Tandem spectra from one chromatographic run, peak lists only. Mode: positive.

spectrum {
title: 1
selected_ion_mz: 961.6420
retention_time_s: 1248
m/e,I(rel)
199.1326,1
309.2805,1
705.4000,1
789.5323,1
843.5454,1
959.6033,1
959.6329,1
961.6421,100
}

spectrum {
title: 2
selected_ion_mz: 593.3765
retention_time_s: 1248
m/e,I(rel)
199.1332,4
200.1362,1
283.2632,1
309.2793,4
310.2823,1
591.8754,1
593.3765,100
}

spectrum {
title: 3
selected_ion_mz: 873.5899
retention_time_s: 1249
m/e,I(rel)
199.1328,1
309.2787,1
489.3309,1
873.5901,100
}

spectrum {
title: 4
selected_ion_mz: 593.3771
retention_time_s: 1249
m/e,I(rel)
109.1013,1
199.1330,5
200.1364,1
309.2788,5
310.2822,1
591.3802,1
593.3763,100
}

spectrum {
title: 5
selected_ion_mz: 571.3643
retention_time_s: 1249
m/e,I(rel)
109.1010,1
133.0871,1
199.1331,3
200.1371,1
283.2642,1
309.2794,3
310.2825,1
569.4017,2
571.3635,100
}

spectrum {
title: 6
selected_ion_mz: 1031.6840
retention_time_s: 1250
m/e,I(rel)
199.1322,1
577.3173,1
749.4277,2
750.4338,1
821.4493,1
859.5750,1
860.5780,1
1029.6765,1
1031.6841,100
}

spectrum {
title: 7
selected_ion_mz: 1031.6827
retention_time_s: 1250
m/e,I(rel)
199.1335,1
283.2643,1
309.2795,1
749.4280,2
750.4316,1
821.4452,1
859.5740,1
860.5790,1
1029.6881,1
1031.6841,100
}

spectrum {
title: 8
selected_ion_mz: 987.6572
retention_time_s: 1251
m/e,I(rel)
199.1336,1
705.4036,1
777.4237,1
985.6425,1
985.6665,1
987.6588,100
}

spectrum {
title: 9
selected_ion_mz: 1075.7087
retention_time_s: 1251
m/e,I(rel)
199.1342,1
230.1404,1
283.2637,1
309.2790,1
621.3430,1
793.4539,3
794.4592,1
795.4615,1
865.4763,1
903.5989,3
904.6046,1
1073.7169,2
1075.7112,100
}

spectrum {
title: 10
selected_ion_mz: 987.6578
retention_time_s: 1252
m/e,I(rel)
199.1338,1
230.1390,1
283.2628,1
309.2784,1
705.4026,1
777.4218,1
985.6660,1
987.6565,100
}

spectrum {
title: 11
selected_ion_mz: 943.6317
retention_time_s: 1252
m/e,I(rel)
199.1324,1
661.3770,1
941.6260,1
943.6317,100
}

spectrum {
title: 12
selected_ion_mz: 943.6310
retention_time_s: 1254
m/e,I(rel)
230.1381,1
283.2635,1
661.3782,1
943.6328,100
}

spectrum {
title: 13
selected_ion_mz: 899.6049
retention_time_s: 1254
m/e,I(rel)
230.1395,1
283.2634,1
617.3483,1
897.5908,1
899.6055,100
}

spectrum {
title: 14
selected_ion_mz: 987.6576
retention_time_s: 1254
m/e,I(rel)
199.1330,1
200.1360,1
230.1399,1
283.2634,1
705.4041,1
777.4243,1
815.5474,1
985.6620,1
987.6575,100
}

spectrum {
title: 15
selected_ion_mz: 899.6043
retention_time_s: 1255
m/e,I(rel)
230.1383,1
283.2633,1
617.3503,1
899.6063,100
}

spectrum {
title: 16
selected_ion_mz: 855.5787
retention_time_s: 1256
m/e,I(rel)
90.9767,1
226.9520,1
283.2636,1
853.5659,1
855.5799,100
}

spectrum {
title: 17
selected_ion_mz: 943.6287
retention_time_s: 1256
m/e,I(rel)
199.1335,1
230.1393,1
283.2631,1
309.2794,1
311.2946,1
661.3768,1
771.5197,1
941.6472,1
943.6327,100
}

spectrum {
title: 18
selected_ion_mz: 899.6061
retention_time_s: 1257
m/e,I(rel)
199.1336,1
201.1130,1
230.1396,1
283.2649,1
309.2787,1
311.2940,1
617.3500,1
833.5596,1
897.5930,1
899.6055,100
}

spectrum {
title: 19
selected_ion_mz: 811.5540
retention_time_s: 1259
m/e,I(rel)
199.1334,1
199.1707,1
226.9510,1
283.2621,1
309.2788,1
811.5538,100
}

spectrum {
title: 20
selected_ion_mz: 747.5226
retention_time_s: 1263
m/e,I(rel)
745.5075,1
747.5226,100
}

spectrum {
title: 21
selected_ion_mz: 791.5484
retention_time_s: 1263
m/e,I(rel)
507.2773,1
789.5333,2
791.5492,100
}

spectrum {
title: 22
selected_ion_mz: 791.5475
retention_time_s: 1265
m/e,I(rel)
507.2773,1
789.5317,1
791.5480,100
}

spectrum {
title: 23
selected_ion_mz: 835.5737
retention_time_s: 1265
m/e,I(rel)
551.3029,1
833.5595,2
835.5745,100
}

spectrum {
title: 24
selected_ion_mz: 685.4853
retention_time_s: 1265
m/e,I(rel)
309.2795,1
311.2956,1
312.2970,1
608.8758,1
609.3773,1
621.3884,1
621.8918,1
683.4273,1
683.9326,1
685.4855,100
}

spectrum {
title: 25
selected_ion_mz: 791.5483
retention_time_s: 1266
m/e,I(rel)
507.2769,1
789.5266,1
791.5478,100
}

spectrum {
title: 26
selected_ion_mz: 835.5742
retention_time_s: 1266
m/e,I(rel)
551.3041,1
833.5577,1
835.5746,100
}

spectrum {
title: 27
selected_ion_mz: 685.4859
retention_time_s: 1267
m/e,I(rel)
621.3893,1
621.8920,1
683.4315,1
683.9344,1
685.4853,100
}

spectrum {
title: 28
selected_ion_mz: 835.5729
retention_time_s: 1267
m/e,I(rel)
551.3033,1
833.5505,1
835.5737,100
}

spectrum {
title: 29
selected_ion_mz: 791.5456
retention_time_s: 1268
m/e,I(rel)
507.2772,1
789.5180,2
791.5488,100
}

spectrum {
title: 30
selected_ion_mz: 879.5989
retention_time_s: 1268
m/e,I(rel)
595.3284,1
877.5849,1
879.6013,100
}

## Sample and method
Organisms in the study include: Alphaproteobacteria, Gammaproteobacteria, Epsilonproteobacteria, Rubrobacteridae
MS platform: maXis
Method: C18 reversed phase, positive ESI, maXis QToF
Material: bacterial cells
Extract: acetone extract of biomass
Dataset: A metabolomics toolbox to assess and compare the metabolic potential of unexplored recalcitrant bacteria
